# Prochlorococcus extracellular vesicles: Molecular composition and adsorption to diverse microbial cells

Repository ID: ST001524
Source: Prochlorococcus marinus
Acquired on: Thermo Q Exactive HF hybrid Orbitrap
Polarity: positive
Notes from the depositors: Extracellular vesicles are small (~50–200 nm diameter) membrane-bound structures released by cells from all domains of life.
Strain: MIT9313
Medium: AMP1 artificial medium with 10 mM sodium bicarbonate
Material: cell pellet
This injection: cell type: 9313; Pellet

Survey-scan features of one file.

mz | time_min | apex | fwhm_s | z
791.794 | 22.90 | 1.4e6 | 30 | -
854.296 | 22.90 | 1.0e6 | 23 | 2
169.949 | 22.90 | 8.7e5 | 41 | -
274.910 | 22.91 | 1.2e8 | 39 | -
380.874 | 22.91 | 4.0e7 | 36 | -
552.811 | 22.91 | 2.1e7 | 32 | 1
420.867 | 22.91 | 1.2e7 | 34 | -
354.895 | 22.91 | 9.0e6 | 36 | -
720.776 | 22.91 | 6.1e6 | 30 | -
826.739 | 22.91 | 4.3e6 | 30 | 1
209.973 | 22.91 | 3.9e6 | 39 | -
408.869 | 22.91 | 2.6e6 | 34 | -
398.885 | 22.91 | 2.2e6 | 31 | -
465.887 | 22.91 | 1.2e6 | 35 | -
487.868 | 22.91 | 1.2e6 | 33 | -
425.868 | 22.91 | 1.0e6 | 33 | -
718.802 | 22.91 | 9.8e5 | 12 | -
739.815 | 22.91 | 9.4e5 | 27 | -
846.749 | 22.91 | 8.6e5 | 15 | -
526.833 | 22.93 | 3.0e6 | 32 | -
341.885 | 22.93 | 2.1e6 | 36 | -
447.850 | 22.93 | 1.7e6 | 33 | -
837.729 | 22.93 | 1.6e6 | 25 | -
813.775 | 22.93 | 1.1e6 | 28 | -
731.756 | 22.93 | 1.0e6 | 20 | -
689.775 | 22.93 | 9.9e5 | 28 | -
843.305 | 22.93 | 8.5e5 | 28 | -
381.878 | 22.96 | 1.8e6 | 34 | -
448.864 | 22.96 | 1.7e6 | 35 | -
94.046 | 22.97 | 1.6e6 | 125 | -
780.714 | 23.05 | 1.4e6 | 8 | -
736.750 | 23.05 | 1.1e6 | 8 | -
608.777 | 23.06 | 2.3e6 | 7 | -
674.749 | 23.06 | 2.1e6 | 8 | -
652.768 | 23.06 | 1.4e6 | 8 | -
714.771 | 23.06 | 1.3e6 | 8 | -
838.767 | 23.06 | 1.1e6 | 7 | -
820.733 | 23.06 | 8.5e5 | 8 | -
462.820 | 23.08 | 5.5e6 | 9 | 1
502.813 | 23.08 | 4.7e6 | 9 | 1
568.785 | 23.08 | 4.0e6 | 8 | 1
440.839 | 23.08 | 3.4e6 | 9 | -
648.822 | 23.08 | 3.2e6 | 9 | 1
436.841 | 23.08 | 2.9e6 | 8 | -
732.804 | 23.08 | 2.7e6 | 7 | 1
670.804 | 23.08 | 2.5e6 | 8 | 1
816.786 | 23.08 | 2.0e6 | 8 | 1
608.803 | 23.08 | 1.8e6 | 9 | -
546.804 | 23.08 | 1.6e6 | 9 | -
692.785 | 23.08 | 1.5e6 | 8 | -
754.786 | 23.08 | 1.5e6 | 8 | -
630.786 | 23.08 | 1.4e6 | 8 | -
794.805 | 23.08 | 1.1e6 | 9 | -
356.856 | 23.09 | 1.2e7 | 10 | 1
396.849 | 23.09 | 1.0e7 | 9 | 1
542.857 | 23.09 | 6.5e6 | 10 | 1
418.856 | 23.09 | 4.4e6 | 10 | 1
564.839 | 23.09 | 4.1e6 | 9 | 1
480.857 | 23.09 | 3.9e6 | 10 | 1
330.877 | 23.09 | 3.6e6 | 10 | -
502.839 | 23.09 | 3.5e6 | 9 | 1
626.840 | 23.09 | 2.6e6 | 9 | 1
710.822 | 23.09 | 2.4e6 | 9 | 1
586.821 | 23.09 | 2.3e6 | 9 | -
524.821 | 23.09 | 2.1e6 | 8 | -
374.892 | 23.09 | 1.7e6 | 11 | -
480.818 | 23.09 | 1.2e6 | 10 | 1
690.723 | 23.09 | 1.1e6 | 7 | -
318.879 | 23.09 | 9.3e5 | 9 | -
646.760 | 23.09 | 8.5e5 | 8 | -
334.874 | 23.11 | 9.2e6 | 10 | 1
396.874 | 23.11 | 5.1e6 | 10 | 1
268.902 | 23.11 | 5.1e6 | 11 | -
458.875 | 23.11 | 1.8e6 | 11 | -
832.760 | 23.11 | 1.1e6 | 8 | -
708.758 | 23.11 | 8.1e5 | 8 | -
250.892 | 23.12 | 2.8e7 | 12 | 1
290.884 | 23.12 | 2.4e7 | 10 | 1
224.912 | 23.12 | 6.5e6 | 12 | -
312.892 | 23.12 | 6.4e6 | 12 | 1
478.794 | 23.12 | 3.0e6 | 8 | -
518.787 | 23.12 | 2.2e6 | 9 | -
584.759 | 23.12 | 1.7e6 | 8 | -
748.778 | 23.12 | 1.5e6 | 8 | -
686.778 | 23.12 | 1.4e6 | 7 | -
624.751 | 23.12 | 9.2e5 | 8 | -
668.741 | 23.12 | 8.3e5 | 8 | -
624.777 | 23.12 | 8.1e5 | 9 | -
184.920 | 23.14 | 1.9e7 | 14 | 1
412.823 | 23.14 | 4.8e6 | 9 | -
228.910 | 23.14 | 2.6e6 | 13 | -
580.813 | 23.14 | 2.3e6 | 10 | 1
664.796 | 23.14 | 1.7e6 | 9 | -
456.814 | 23.14 | 1.6e6 | 7 | -
518.813 | 23.14 | 1.6e6 | 10 | -
374.855 | 23.14 | 1.4e6 | 13 | 1
726.796 | 23.14 | 1.3e6 | 8 | -
602.795 | 23.14 | 1.2e6 | 8 | -
452.816 | 23.14 | 1.2e6 | 8 | -
540.795 | 23.14 | 1.0e6 | 8 | -
144.927 | 23.15 | 9.8e7 | 15 | 1
306.858 | 23.15 | 1.2e7 | 10 | 1
372.830 | 23.15 | 6.3e6 | 10 | 1
558.831 | 23.15 | 3.5e6 | 11 | 1
308.882 | 23.15 | 2.4e6 | 16 | 1
434.831 | 23.15 | 1.9e6 | 10 | -
290.910 | 23.15 | 1.9e6 | 14 | -
494.768 | 23.15 | 1.7e6 | 9 | -
642.814 | 23.15 | 1.5e6 | 10 | -
414.846 | 23.15 | 1.2e6 | 13 | -
680.770 | 23.15 | 1.1e6 | 9 | -
534.761 | 23.15 | 1.1e6 | 8 | -
600.733 | 23.15 | 1.1e6 | 8 | -
496.792 | 23.15 | 9.4e5 | 10 | 1
764.752 | 23.15 | 7.9e5 | 7 | -
266.866 | 23.17 | 1.5e7 | 12 | 1
350.848 | 23.17 | 4.7e6 | 11 | 1
328.866 | 23.17 | 3.3e6 | 12 | -
103.087 | 23.17 | 2.9e6 | 4 | -
388.804 | 23.17 | 2.7e6 | 10 | -
412.848 | 23.17 | 2.6e6 | 11 | -
428.796 | 23.17 | 2.3e6 | 10 | -
119.082 | 23.17 | 2.1e6 | 5 | -
496.831 | 23.17 | 2.0e6 | 10 | 1
574.805 | 23.17 | 2.0e6 | 11 | -
85.077 | 23.17 | 1.9e6 | 4 | -
596.787 | 23.17 | 1.4e6 | 9 | -
346.851 | 23.17 | 1.3e6 | 11 | -
474.849 | 23.17 | 1.2e6 | 10 | -
390.828 | 23.17 | 1.1e6 | 15 | -
512.805 | 23.17 | 1.0e6 | 10 | -
390.866 | 23.17 | 9.9e5 | 12 | -
185.954 | 23.17 | 7.9e5 | 12 | -
322.832 | 23.18 | 4.3e6 | 10 | -
242.910 | 23.18 | 2.4e6 | 18 | -
366.822 | 23.18 | 1.9e6 | 10 | -
240.886 | 23.18 | 1.5e6 | 12 | -
284.876 | 23.18 | 1.5e6 | 11 | -
428.822 | 23.18 | 1.4e6 | 11 | -
244.884 | 23.18 | 1.2e6 | 13 | -
450.805 | 23.18 | 8.7e5 | 10 | -
324.830 | 23.18 | 8.5e5 | 12 | -
200.894 | 23.20 | 8.9e6 | 13 | -
202.892 | 23.20 | 1.5e6 | 13 | -
160.901 | 23.21 | 4.2e7 | 13 | 1
83.061 | 23.21 | 2.9e6 | 119 | -
344.840 | 23.21 | 1.3e6 | 10 | -
96.928 | 23.21 | 8.2e5 | 14 | -
282.840 | 23.23 | 5.9e6 | 12 | 1
94.930 | 23.23 | 5.4e6 | 15 | -
216.868 | 23.23 | 2.0e6 | 10 | -
324.856 | 23.23 | 1.8e6 | 15 | 1
306.884 | 23.23 | 1.1e6 | 13 | -
430.821 | 23.23 | 8.8e5 | 12 | -
404.778 | 23.23 | 8.7e5 | 11 | -
590.779 | 23.23 | 8.6e5 | 10 | -
176.875 | 23.24 | 7.4e6 | 12 | -
119.082 | 23.24 | 2.0e6 | 4 | -
178.873 | 23.24 | 1.6e6 | 12 | -
258.884 | 23.24 | 1.4e6 | 14 | 1
298.813 | 23.24 | 1.3e6 | 10 | -
338.806 | 23.24 | 1.1e6 | 10 | -
202.918 | 23.26 | 3.2e6 | 19 | 1
340.830 | 23.26 | 8.9e5 | 13 | 1
218.891 | 23.30 | 1.5e6 | 15 | -
136.946 | 23.30 | 9.5e5 | 19 | 1
163.033 | 23.43 | 1.4e6 | 51 | 1
122.007 | 23.44 | 1.6e6 | 63 | 1
103.087 | 23.58 | 2.3e6 | 8 | 1
119.082 | 23.58 | 1.9e6 | 4 | -
214.090 | 23.62 | 1.5e6 | 47 | -
110.072 | 23.75 | 1.6e6 | 150 | -
101.071 | 23.81 | 1.6e6 | 119 | -
122.072 | 23.81 | 1.5e6 | 118 | -
140.082 | 23.81 | 1.5e6 | 119 | 1
119.082 | 23.81 | 1.3e6 | 8 | 1
132.102 | 23.81 | 1.3e6 | 119 | -
98.072 | 23.83 | 4.8e6 | 120 | -
112.087 | 23.84 | 1.6e6 | 127 | -
118.087 | 23.89 | 6.0e6 | 111 | -
141.113 | 24.04 | 1.1e7 | 117 | -
192.062 | 24.55 | 2.0e6 | 95 | -
182.077 | 24.57 | 1.2e6 | 94 | -
180.044 | 24.59 | 3.1e6 | 95 | -
164.067 | 24.65 | 3.7e7 | 96 | -
222.112 | 24.65 | 2.3e6 | 116 | -
123.041 | 24.69 | 1.4e7 | 95 | 1
212.095 | 24.71 | 8.2e5 | 101 | -
151.035 | 24.80 | 2.4e6 | 95 | -
197.008 | 24.80 | 1.4e6 | 79 | -
165.068 | 24.82 | 3.8e6 | 96 | -
114.092 | 24.85 | 9.9e5 | 115 | -
139.018 | 24.88 | 5.0e6 | 95 | -
166.064 | 24.90 | 5.6e6 | 96 | -
199.041 | 24.90 | 1.9e6 | 78 | -
124.041 | 24.93 | 1.7e6 | 95 | -
125.038 | 24.94 | 1.9e6 | 95 | -
